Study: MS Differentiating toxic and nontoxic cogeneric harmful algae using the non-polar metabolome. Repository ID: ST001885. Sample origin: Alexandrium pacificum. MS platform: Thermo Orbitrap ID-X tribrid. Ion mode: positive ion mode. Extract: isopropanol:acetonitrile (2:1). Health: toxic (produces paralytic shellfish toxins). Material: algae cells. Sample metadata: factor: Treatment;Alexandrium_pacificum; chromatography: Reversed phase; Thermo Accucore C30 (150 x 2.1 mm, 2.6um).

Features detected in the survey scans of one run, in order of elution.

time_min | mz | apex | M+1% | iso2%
2.22 | 369.384 | 6.1e5 | - | -
2.22 | 735.552 | 5.2e5 | 61 | -
2.23 | 484.436 | 1.8e6 | 33 | -
2.23 | 351.253 | 1.5e6 | 26 | -
2.23 | 422.348 | 9.9e5 | 28 | -
2.23 | 570.458 | 9.9e5 | - | -
2.23 | 615.404 | 9.4e5 | 50 | -
2.23 | 428.373 | 9.0e5 | 35 | -
2.23 | 367.321 | 7.4e5 | - | -
2.23 | 510.452 | 6.3e5 | - | -
2.23 | 454.425 | 6.1e5 | - | -
2.23 | 430.389 | 1.5e6 | 28 | -
2.23 | 400.379 | 1.3e6 | - | -
2.23 | 639.531 | 1.2e6 | 46 | -
2.23 | 666.458 | 9.7e5 | 48 | -
2.23 | 439.378 | 8.2e5 | 27 | -
2.23 | 470.420 | 8.0e5 | 31 | -
2.23 | 427.303 | 6.3e5 | - | -
2.23 | 526.483 | 6.2e5 | 54 | -
2.24 | 774.552 | 1.7e6 | 32 | -
2.24 | 680.473 | 1.3e6 | 49 | -
2.24 | 772.521 | 1.3e6 | 48 | -
2.24 | 442.389 | 1.1e6 | 29 | -
2.24 | 817.493 | 6.3e5 | - | -
2.24 | 461.360 | 6.2e5 | 35 | -
2.24 | 1729.149 | 5.5e5 | 91 | 46
2.24 | 1158.715 | 5.4e5 | - | -
2.24 | 882.573 | 5.4e5 | 33 | -
2.25 | 868.557 | 1.2e6 | 52 | -
2.25 | 882.609 | 1.2e6 | 52 | 28
2.25 | 898.604 | 8.7e5 | - | -
2.25 | 694.489 | 6.3e5 | 39 | -
2.25 | 756.456 | 6.2e5 | 39 | -
2.25 | 821.445 | 5.9e5 | 59 | -
2.26 | 892.555 | 1.6e6 | 63 | -
2.26 | 390.337 | 1.0e6 | 30 | -
2.26 | 438.379 | 9.1e5 | - | -
2.26 | 896.588 | 8.9e5 | 66 | -
2.26 | 676.500 | 7.1e5 | 31 | -
2.26 | 770.541 | 5.9e5 | 34 | -
2.27 | 381.420 | 2.2e6 | 28 | -
2.27 | 816.490 | 1.1e6 | - | -
2.27 | 669.454 | 5.5e5 | 86 | -
2.27 | 647.441 | 5.2e5 | 89 | -
2.28 | 625.428 | 9.2e5 | 44 | -
2.28 | 786.536 | 7.7e5 | 54 | -
2.28 | 964.563 | 6.2e5 | - | -
2.28 | 582.509 | 5.2e5 | - | -
2.29 | 289.216 | 1.4e6 | 19 | -
2.29 | 570.379 | 5.7e5 | - | -
2.30 | 1008.589 | 1.9e6 | 61 | 24
2.30 | 818.505 | 1.7e6 | 46 | -
2.30 | 603.415 | 9.3e5 | 56 | -
2.30 | 581.402 | 8.7e5 | 73 | -
2.30 | 487.795 | 8.4e5 | 90 | -
2.30 | 800.495 | 8.1e5 | 62 | -
2.30 | 716.552 | 6.8e5 | 38 | -
2.30 | 402.300 | 5.8e5 | - | -
2.30 | 554.478 | 5.7e5 | - | -
2.30 | 526.447 | 5.2e5 | 39 | -
2.31 | 772.536 | 1.2e6 | 54 | -
2.31 | 823.461 | 9.3e5 | 61 | -
2.31 | 528.862 | 6.1e5 | - | -
2.31 | 637.515 | 5.9e5 | 42 | -
2.31 | 852.562 | 5.3e5 | 66 | -
2.31 | 714.390 | 5.2e5 | - | -
2.32 | 427.303 | 3.3e6 | 27 | -
2.32 | 353.341 | 2.5e6 | 28 | -
2.32 | 805.450 | 1.4e6 | 50 | -
2.32 | 559.388 | 1.0e6 | 54 | -
2.32 | 784.468 | 9.2e5 | 28 | -
2.32 | 720.505 | 8.1e5 | 59 | -
2.32 | 784.557 | 7.4e5 | - | -
2.32 | 990.579 | 6.5e5 | 55 | -
2.32 | 672.526 | 6.5e5 | 42 | -
2.32 | 667.418 | 6.2e5 | 55 | -
2.32 | 537.375 | 6.2e5 | 63 | -
2.32 | 790.547 | 6.2e5 | 59 | -
2.32 | 807.466 | 5.8e5 | - | -
2.32 | 387.311 | 5.6e5 | - | -
2.32 | 802.510 | 5.3e5 | 57 | -
2.33 | 838.546 | 2.4e6 | 61 | 14
2.33 | 749.568 | 6.9e5 | 44 | -
2.33 | 872.589 | 5.9e5 | 72 | -
2.33 | 422.348 | 5.9e5 | 22 | -
2.33 | 798.482 | 5.9e5 | 55 | -
2.33 | 864.620 | 5.8e5 | 41 | -
2.33 | 398.399 | 5.3e5 | - | -
2.34 | 908.540 | 8.2e5 | 32 | -
2.34 | 628.499 | 8.0e5 | 49 | -
2.34 | 887.480 | 6.8e5 | 37 | -
2.34 | 397.331 | 6.1e5 | - | -
2.34 | 515.362 | 6.1e5 | - | -
2.35 | 624.447 | 2.1e6 | 41 | -
2.35 | 728.510 | 1.4e6 | 39 | -
2.35 | 584.473 | 1.4e6 | 28 | -
2.35 | 706.489 | 7.9e5 | 62 | -
2.35 | 860.588 | 5.8e5 | - | -
2.35 | 734.521 | 5.7e5 | - | -
2.35 | 968.665 | 5.7e5 | 45 | -
2.35 | 542.478 | 5.6e5 | - | -
2.35 | 540.447 | 9.6e5 | 41 | -
2.35 | 508.436 | 7.4e5 | - | -
2.35 | 910.640 | 5.8e5 | 70 | -
2.36 | 758.563 | 1.6e6 | 36 | -
2.36 | 431.384 | 1.1e6 | 27 | -
2.36 | 802.589 | 8.7e5 | 30 | -
2.36 | 872.631 | 7.7e5 | 36 | -
2.36 | 899.634 | 7.6e5 | 57 | -
2.36 | 880.612 | 6.8e5 | 83 | -
2.36 | 878.599 | 6.3e5 | 63 | -
2.36 | 400.426 | 5.5e5 | - | -
2.37 | 966.703 | 1.7e6 | 69 | -
2.37 | 496.421 | 1.0e6 | - | -
2.37 | 836.586 | 9.1e5 | 43 | -
2.37 | 468.441 | 9.0e5 | 36 | -
2.37 | 510.488 | 8.9e5 | 41 | -
2.37 | 792.560 | 7.6e5 | 54 | -
2.37 | 980.719 | 6.3e5 | 88 | -
2.37 | 524.504 | 5.6e5 | - | -
2.37 | 689.492 | 5.2e5 | - | -
2.38 | 714.536 | 2.0e6 | 30 | -
2.38 | 828.605 | 9.5e5 | 42 | -
2.38 | 423.383 | 8.7e5 | - | -
2.38 | 748.534 | 6.7e5 | 33 | -
2.38 | 440.410 | 5.6e5 | - | -
2.38 | 748.407 | 5.4e5 | - | -
2.39 | 670.510 | 2.2e6 | 36 | -
2.39 | 846.573 | 1.3e6 | 61 | -
2.39 | 340.394 | 9.3e5 | - | -
2.39 | 453.394 | 7.3e5 | 29 | -
2.39 | 452.395 | 6.2e5 | - | -
2.39 | 924.620 | 6.2e5 | 39 | -
2.39 | 719.492 | 6.1e5 | - | -
2.39 | 485.360 | 5.4e5 | - | -
2.39 | 411.347 | 5.4e5 | - | -
2.39 | 883.625 | 5.3e5 | - | -
2.39 | 850.604 | 5.1e5 | 67 | -
2.40 | 685.578 | 2.3e6 | - | -
2.40 | 374.307 | 1.8e6 | - | -
2.40 | 683.543 | 1.5e6 | - | -
2.40 | 903.596 | 1.1e6 | 71 | -
2.40 | 784.578 | 1.1e6 | 44 | -
2.40 | 815.527 | 9.8e5 | 46 | -
2.40 | 864.583 | 9.6e5 | 61 | -
2.40 | 433.329 | 9.0e5 | - | -
2.40 | 475.376 | 7.8e5 | 48 | -
2.40 | 844.521 | 7.6e5 | 46 | -
2.40 | 850.498 | 7.3e5 | 36 | -
2.40 | 920.587 | 6.0e5 | 77 | -
2.40 | 457.350 | 5.9e5 | - | -
2.40 | 615.366 | 5.7e5 | - | -
2.40 | 373.311 | 5.1e5 | - | -
2.41 | 708.543 | 3.9e6 | - | -
2.41 | 703.588 | 2.4e6 | - | -
2.41 | 331.284 | 1.9e6 | 19 | -
2.41 | 313.274 | 1.5e6 | 19 | -
2.41 | 832.594 | 1.4e6 | 54 | -
2.41 | 533.255 | 1.0e6 | 39 | -
2.41 | 1360.071 | 8.0e5 | 75 | 34
2.41 | 479.334 | 7.9e5 | 38 | -
2.41 | 992.594 | 7.4e5 | 59 | -
2.41 | 348.311 | 7.0e5 | - | -
2.41 | 291.232 | 5.7e5 | - | -
2.42 | 713.511 | 3.6e6 | 41 | 8
2.42 | 674.463 | 3.4e6 | 69 | 17
2.42 | 679.418 | 3.3e6 | 41 | -
2.42 | 626.484 | 2.0e6 | 40 | -
2.42 | 406.329 | 1.6e6 | 23 | -
2.42 | 631.439 | 1.5e6 | 36 | -
2.42 | 902.614 | 1.3e6 | - | -
2.42 | 846.536 | 1.2e6 | 44 | -
2.42 | 437.287 | 1.0e6 | - | -
2.42 | 848.588 | 9.3e5 | 63 | -
2.42 | 712.515 | 7.3e5 | - | -
2.42 | 413.324 | 7.2e5 | - | -
2.43 | 587.413 | 1.7e6 | 28 | -
2.43 | 308.295 | 6.7e5 | - | -
2.43 | 828.526 | 6.4e5 | 59 | -
2.43 | 745.508 | 6.1e5 | 69 | -
2.43 | 833.481 | 5.9e5 | 59 | -
2.43 | 744.541 | 5.4e5 | 56 | -
2.44 | 408.308 | 3.7e6 | 27 | -
2.44 | 918.609 | 2.8e6 | 75 | 18
2.44 | 717.545 | 1.3e6 | 49 | -
2.44 | 654.437 | 1.1e6 | 40 | -
2.44 | 659.392 | 1.0e6 | 36 | -
2.44 | 812.588 | 9.9e5 | 45 | -
2.44 | 384.347 | 7.5e5 | - | -
2.44 | 657.455 | 7.2e5 | 33 | -
2.44 | 714.605 | 6.6e5 | - | -
2.44 | 226.180 | 6.1e5 | - | -
2.44 | 572.395 | 5.8e5 | - | -
2.44 | 579.426 | 5.4e5 | 43 | -
2.45 | 937.557 | 3.8e6 | 49 | 26
2.45 | 582.458 | 3.3e6 | 26 | -
2.45 | 798.573 | 3.0e6 | 41 | 10
2.45 | 740.552 | 2.6e6 | 26 | -
2.45 | 778.502 | 2.0e6 | 45 | 37
2.45 | 543.387 | 1.7e6 | - | -
2.45 | 228.196 | 1.4e6 | - | -
2.45 | 498.452 | 1.3e6 | 25 | -
2.45 | 338.342 | 1.1e6 | 27 | -
2.45 | 903.618 | 9.6e5 | 26 | -
2.45 | 900.599 | 9.2e5 | 88 | -
2.45 | 702.494 | 8.4e5 | - | -
2.45 | 735.556 | 8.2e5 | - | -
2.45 | 712.589 | 7.8e5 | - | -
2.45 | 802.583 | 7.6e5 | 41 | -
2.45 | 829.542 | 6.6e5 | 80 | -
2.45 | 628.195 | 6.4e5 | - | -
2.45 | 395.352 | 6.2e5 | - | -
2.45 | 730.600 | 6.1e5 | - | -
2.45 | 643.397 | 6.1e5 | - | -
2.45 | 848.589 | 6.0e5 | - | -
2.45 | 1096.793 | 5.6e5 | 47 | -
2.45 | 732.616 | 5.5e5 | 54 | -
2.45 | 1052.767 | 5.3e5 | 56 | -
2.46 | 538.431 | 2.2e6 | 32 | -
2.46 | 818.578 | 1.4e6 | 65 | -
2.46 | 960.633 | 1.3e6 | 65 | -
2.46 | 583.364 | 1.2e6 | - | -
2.46 | 578.408 | 1.1e6 | 32 | -
2.46 | 642.515 | 6.1e5 | - | -
2.46 | 641.381 | 5.8e5 | 36 | -
2.46 | 774.552 | 5.6e5 | - | -
2.46 | 503.407 | 5.5e5 | 42 | -
2.46 | 535.400 | 5.3e5 | - | -
2.46 | 882.586 | 5.3e5 | 81 | 43
2.46 | 608.473 | 1.8e6 | 36 | -
2.46 | 719.450 | 1.3e6 | 43 | -
2.46 | 499.361 | 6.2e5 | - | -
2.47 | 676.478 | 4.0e6 | 43 | 7
2.47 | 696.526 | 2.8e6 | 35 | -
2.47 | 681.434 | 1.9e6 | 37 | -
2.47 | 494.405 | 1.4e6 | 21 | -
2.47 | 714.494 | 1.3e6 | 39 | -
2.47 | 526.483 | 8.6e5 | 44 | -
2.47 | 866.578 | 6.3e5 | 73 | -
2.47 | 598.489 | 6.1e5 | - | -
2.47 | 746.520 | 5.3e5 | 67 | -
2.48 | 704.510 | 4.0e6 | 39 | 9
2.48 | 986.488 | 3.5e6 | 67 | 25
2.48 | 885.368 | 2.8e6 | 59 | 20
2.48 | 746.557 | 2.7e6 | 43 | 9
2.48 | 742.525 | 2.1e6 | 52 | -
2.48 | 760.572 | 2.1e6 | 44 | 7
2.48 | 664.478 | 1.4e6 | 42 | -
2.48 | 907.350 | 1.1e6 | 62 | -
2.48 | 564.447 | 1.1e6 | 29 | -
2.48 | 409.452 | 7.8e5 | - | -
2.48 | 656.452 | 6.9e5 | - | -
2.48 | 484.436 | 6.7e5 | - | -
2.48 | 883.570 | 6.6e5 | 60 | -
2.48 | 878.614 | 6.6e5 | 67 | -
2.48 | 910.556 | 6.5e5 | 56 | -
2.48 | 964.714 | 6.0e5 | 48 | -
2.48 | 906.645 | 5.8e5 | - | -
2.49 | 904.594 | 2.2e6 | 60 | 20
2.49 | 888.599 | 1.6e6 | 59 | 20
2.49 | 713.462 | 1.3e6 | 47 | 103
2.49 | 920.688 | 7.2e5 | 36 | -
2.49 | 450.379 | 6.7e5 | 26 | -
2.50 | 764.486 | 2.8e6 | 41 | 30
2.50 | 700.478 | 2.0e6 | 38 | -
2.50 | 804.562 | 1.1e6 | 58 | 14
2.50 | 554.463 | 7.1e5 | 37 | 33
2.51 | 652.500 | 2.9e6 | 34 | -
2.51 | 770.557 | 1.1e6 | 55 | -
2.51 | 705.434 | 9.2e5 | 42 | -
2.51 | 606.440 | 8.7e5 | 35 | -
2.51 | 520.421 | 8.5e5 | 32 | -
2.51 | 876.662 | 7.7e5 | 43 | -
2.51 | 619.418 | 6.8e5 | 36 | 28
2.51 | 786.552 | 6.5e5 | 59 | -
2.51 | 407.313 | 6.1e5 | - | -
2.51 | 642.494 | 5.8e5 | 48 | -
2.51 | 862.604 | 5.4e5 | 58 | -
2.51 | 614.463 | 5.3e5 | - | -
2.51 | 843.594 | 5.2e5 | - | -
2.52 | 409.329 | 4.1e6 | 33 | -
2.52 | 431.384 | 3.6e6 | 26 | -
2.52 | 404.373 | 1.5e6 | 29 | -
2.52 | 473.431 | 1.2e6 | 30 | -
2.52 | 886.583 | 1.2e6 | 65 | -
2.52 | 510.436 | 8.5e5 | 26 | -
2.52 | 244.191 | 8.0e5 | - | -
2.52 | 756.541 | 7.3e5 | 41 | -
2.52 | 512.467 | 7.0e5 | - | -
2.52 | 628.475 | 6.5e5 | - | -
2.52 | 317.248 | 5.6e5 | - | -
2.52 | 547.483 | 5.2e5 | 47 | -
2.53 | 728.510 | 2.2e6 | 46 | -
2.53 | 964.649 | 1.2e6 | 64 | -
2.53 | 788.567 | 8.5e5 | - | -
2.53 | 832.636 | 7.1e5 | 62 | -
2.53 | 405.213 | 6.8e5 | - | -
2.53 | 476.395 | 5.7e5 | - | -
2.53 | 854.614 | 5.4e5 | 62 | -
2.54 | 500.374 | 1.8e6 | 35 | -
2.54 | 788.610 | 7.3e5 | 50 | -
2.54 | 950.635 | 5.3e5 | 75 | -
2.55 | 917.591 | 2.0e6 | 55 | 24
2.55 | 934.617 | 1.7e6 | 66 | 26
2.55 | 466.410 | 7.2e5 | 29 | -
2.56 | 962.648 | 3.6e6 | 56 | -
2.56 | 608.473 | 1.8e6 | - | -
2.56 | 744.583 | 7.0e5 | 41 | -
2.56 | 841.579 | 5.2e5 | 60 | -
2.57 | 730.526 | 1.1e6 | 55 | -
2.57 | 772.573 | 8.7e5 | 53 | -
2.57 | 830.578 | 7.3e5 | 51 | -
2.57 | 1032.530 | 6.7e5 | 66 | -
2.57 | 791.560 | 5.8e5 | 58 | -
2.57 | 1046.546 | 5.4e5 | 68 | -
2.57 | 714.446 | 5.2e5 | - | -
2.57 | 769.547 | 8.2e5 | 66 | -
2.57 | 658.468 | 6.1e5 | - | -
2.57 | 700.557 | 6.0e5 | 39 | -
2.57 | 707.450 | 5.4e5 | 38 | -
2.58 | 583.415 | 2.7e6 | 48 | 11
2.58 | 702.494 | 1.6e6 | 39 | 11
2.58 | 744.481 | 6.1e5 | 51 | -
2.59 | 395.388 | 2.3e6 | 27 | -
2.59 | 776.462 | 1.9e6 | 50 | 9
2.59 | 412.415 | 8.8e5 | 21 | -
2.59 | 974.583 | 7.2e5 | 48 | -
2.59 | 440.446 | 6.8e5 | 39 | -
2.60 | 706.526 | 7.9e5 | 51 | -
2.60 | 747.534 | 7.4e5 | 86 | -
2.60 | 293.248 | 6.7e5 | - | -
2.60 | 656.531 | 6.4e5 | - | -
2.61 | 678.494 | 2.0e6 | 50 | -
2.61 | 564.447 | 1.5e6 | 34 | -
2.61 | 546.437 | 1.4e6 | 31 | -
2.61 | 458.399 | 1.4e6 | 35 | -
2.61 | 725.521 | 1.0e6 | 72 | -
2.61 | 748.572 | 7.2e5 | 48 | -
2.61 | 496.342 | 5.7e5 | 41 | -
2.61 | 806.557 | 5.3e5 | 62 | -
2.62 | 436.342 | 2.9e6 | 33 | -
2.62 | 767.509 | 1.7e6 | 47 | 92
2.62 | 478.389 | 1.6e6 | 33 | -
2.62 | 703.508 | 1.2e6 | 98 | -
2.62 | 776.438 | 1.2e6 | 38 | -
2.62 | 492.405 | 7.8e5 | - | -
2.62 | 654.515 | 6.3e5 | - | -
2.62 | 552.535 | 5.5e5 | 31 | -
2.62 | 510.488 | 5.2e5 | - | -
2.63 | 442.473 | 3.7e6 | 35 | -
2.63 | 683.450 | 2.3e6 | 41 | -
2.63 | 744.541 | 2.0e6 | 35 | -
2.63 | 753.612 | 1.7e6 | 42 | -
2.63 | 681.495 | 1.4e6 | 83 | -
2.63 | 385.390 | 1.0e6 | - | -
2.63 | 342.350 | 6.9e5 | - | -
2.63 | 482.457 | 6.0e5 | 42 | -
2.63 | 786.594 | 5.8e5 | - | -
2.63 | 826.532 | 5.6e5 | 34 | -
2.63 | 612.505 | 5.6e5 | - | -
2.63 | 414.442 | 5.4e5 | - | -
2.64 | 992.682 | 4.4e6 | 70 | 20
2.64 | 936.569 | 2.1e6 | 58 | 14
2.64 | 657.497 | 2.1e6 | 36 | 32
2.64 | 455.334 | 1.7e6 | 19 | -
2.64 | 789.636 | 1.7e6 | 58 | 26
2.64 | 848.513 | 1.5e6 | 49 | -
2.64 | 826.604 | 1.4e6 | 53 | -
2.64 | 659.482 | 1.2e6 | 80 | -
2.64 | 806.534 | 1.1e6 | 63 | 28
2.64 | 465.430 | 7.1e5 | - | -
2.64 | 645.413 | 6.3e5 | 46 | -
2.64 | 284.295 | 6.2e5 | - | -
2.64 | 409.368 | 5.6e5 | - | -
2.64 | 877.544 | 5.5e5 | 45 | -
2.64 | 702.214 | 5.2e5 | - | -
2.65 | 704.510 | 2.0e6 | 40 | -
2.65 | 703.680 | 1.6e6 | 68 | -
2.65 | 854.636 | 1.5e6 | 44 | -
2.65 | 660.484 | 1.4e6 | 42 | -
2.65 | 343.263 | 1.2e6 | - | -
2.65 | 684.484 | 1.1e6 | 52 | -
2.65 | 880.594 | 9.5e5 | 65 | -
2.65 | 754.526 | 9.0e5 | 34 | 53
2.65 | 869.574 | 8.5e5 | 36 | -
2.65 | 768.584 | 7.5e5 | - | -
2.65 | 640.457 | 7.4e5 | - | -
2.65 | 848.589 | 7.2e5 | - | -
2.65 | 1300.929 | 5.7e5 | 74 | -
2.65 | 810.573 | 5.6e5 | - | -
2.65 | 360.290 | 5.5e5 | - | -
2.65 | 439.378 | 5.1e5 | - | -
2.66 | 990.703 | 8.8e5 | 69 | -
2.66 | 742.568 | 7.8e5 | 34 | 33
2.66 | 889.602 | 7.6e5 | - | -
2.66 | 637.468 | 7.1e5 | 78 | -
2.66 | 759.481 | 7.1e5 | 48 | -
2.66 | 1018.647 | 6.6e5 | 58 | -
2.66 | 1886.064 | 6.3e5 | - | -
2.66 | 1256.903 | 6.3e5 | 93 | -
